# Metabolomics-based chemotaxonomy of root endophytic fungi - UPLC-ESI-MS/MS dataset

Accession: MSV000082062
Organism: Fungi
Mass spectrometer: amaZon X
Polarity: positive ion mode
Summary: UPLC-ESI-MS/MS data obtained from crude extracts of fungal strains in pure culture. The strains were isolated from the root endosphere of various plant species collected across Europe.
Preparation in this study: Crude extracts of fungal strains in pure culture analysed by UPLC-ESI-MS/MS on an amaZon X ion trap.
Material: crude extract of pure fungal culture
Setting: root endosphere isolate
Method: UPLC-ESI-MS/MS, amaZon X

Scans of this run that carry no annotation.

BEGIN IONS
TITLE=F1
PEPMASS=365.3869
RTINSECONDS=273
121.1401 5
219.1000 5
248.0053 7
251.0296 21
252.0168 9
273.1381 6
287.9905 6
306.1211 7
307.1058 6
307.9449 5
318.1754 7
319.1469 7
321.2184 8
331.1222 5
332.1837 5
333.0309 13
346.0295 21
346.2381 13
347.0796 100
347.2813 9
348.0743 49
349.0300 8
END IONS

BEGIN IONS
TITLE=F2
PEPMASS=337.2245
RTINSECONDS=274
115.0669 7
143.0234 20
189.0477 62
190.0209 6
205.0758 100
221.0741 11
231.0317 34
249.0424 32
267.0565 74
268.0563 6
290.0785 12
318.1106 10
319.1332 9
320.0756 8
323.0619 4
END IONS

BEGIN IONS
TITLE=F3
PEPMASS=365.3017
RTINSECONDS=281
161.0350 12
195.0573 17
197.9749 12
207.0739 17
208.0376 12
220.1329 19
250.9145 16
252.0730 31
253.1066 12
254.0603 12
282.2857 16
316.1171 12
321.1557 31
327.9938 16
332.0858 13
333.0304 16
334.0849 39
335.8807 13
346.0743 71
347.1273 100
348.0667 55
349.1619 41
END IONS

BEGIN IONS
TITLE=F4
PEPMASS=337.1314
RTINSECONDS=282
115.0689 5
143.0665 26
189.0103 76
203.0460 5
205.0547 100
221.0971 17
231.0447 26
249.0579 34
250.0602 6
267.0555 68
268.1075 5
277.0694 4
290.0437 8
308.0081 4
317.1332 10
318.0922 17
319.1693 23
320.0952 11
END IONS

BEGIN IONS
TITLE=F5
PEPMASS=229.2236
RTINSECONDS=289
116.0811 6
127.9025 13
139.9280 5
156.1110 11
160.9906 5
167.0645 12
167.9908 6
168.2172 5
170.1135 100
181.2314 9
182.0531 7
185.0081 18
189.1490 7
191.0812 9
193.0458 9
197.8490 15
209.0453 52
210.1784 6
211.1328 19
212.0513 30
218.0845 7
219.0531 9
END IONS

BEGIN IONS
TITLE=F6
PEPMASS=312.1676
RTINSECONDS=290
137.0955 10
151.0999 13
157.0531 12
172.1536 10
199.0322 18
209.0843 13
225.8366 13
247.0531 16
251.1568 22
264.9850 21
266.0131 23
267.0787 39
268.1956 10
270.9717 20
279.0748 18
281.1507 12
283.1092 33
284.0604 24
293.0820 100
294.0554 57
295.0620 17
295.9607 13
END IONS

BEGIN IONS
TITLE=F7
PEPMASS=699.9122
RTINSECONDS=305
443.2305 16
488.1328 21
540.1568 16
568.0091 18
586.0217 18
591.2917 18
635.0345 29
636.0930 20
636.5484 21
637.0051 21
664.0411 28
665.0424 18
667.1725 28
669.4317 15
679.8095 59
679.9732 28
680.1871 16
681.0701 100
681.8251 59
682.1785 58
682.9576 30
683.1366 20
END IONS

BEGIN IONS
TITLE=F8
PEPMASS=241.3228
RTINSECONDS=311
142.0239 26
148.0790 22
153.1151 16
161.2094 17
168.0349 100
171.0970 47
179.0216 26
183.9339 18
185.1469 17
193.0765 18
194.2405 22
219.0843 19
222.1113 21
223.1164 61
225.9280 23
228.9281 18
END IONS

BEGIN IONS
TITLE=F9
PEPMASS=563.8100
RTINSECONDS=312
371.0624 6
401.1560 6
419.1010 4
504.0590 4
505.0232 6
518.0785 5
528.1742 100
529.1136 35
544.1165 21
545.0853 13
545.2833 4
546.1787 62
547.1810 18
END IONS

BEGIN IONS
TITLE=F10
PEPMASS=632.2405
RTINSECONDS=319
347.9791 4
375.2121 4
375.9338 100
377.0023 14
377.9484 30
569.1247 8
585.1669 4
613.1765 6
614.1696 6
616.1558 8
END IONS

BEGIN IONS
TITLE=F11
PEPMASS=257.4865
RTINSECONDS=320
102.1336 16
121.0688 10
158.0216 7
159.1156 8
162.1510 8
188.0844 8
198.8653 8
201.9910 9
207.0848 8
211.0979 100
212.0290 17
214.1565 7
215.8959 9
216.9906 9
220.0598 16
227.0229 14
231.0509 17
235.8320 15
238.1318 13
239.0383 68
239.9556 11
240.1533 8
END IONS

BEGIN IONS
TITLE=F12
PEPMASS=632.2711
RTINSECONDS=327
353.1997 31
377.0240 18
499.1243 20
518.9830 17
526.0890 19
557.1558 18
568.1685 22
569.0999 29
574.1480 21
578.2704 17
586.0252 26
597.1330 26
598.0118 25
599.0822 24
601.0387 25
604.1781 22
613.0665 100
614.1172 96
615.0781 55
615.2383 32
615.9937 36
618.1782 22
END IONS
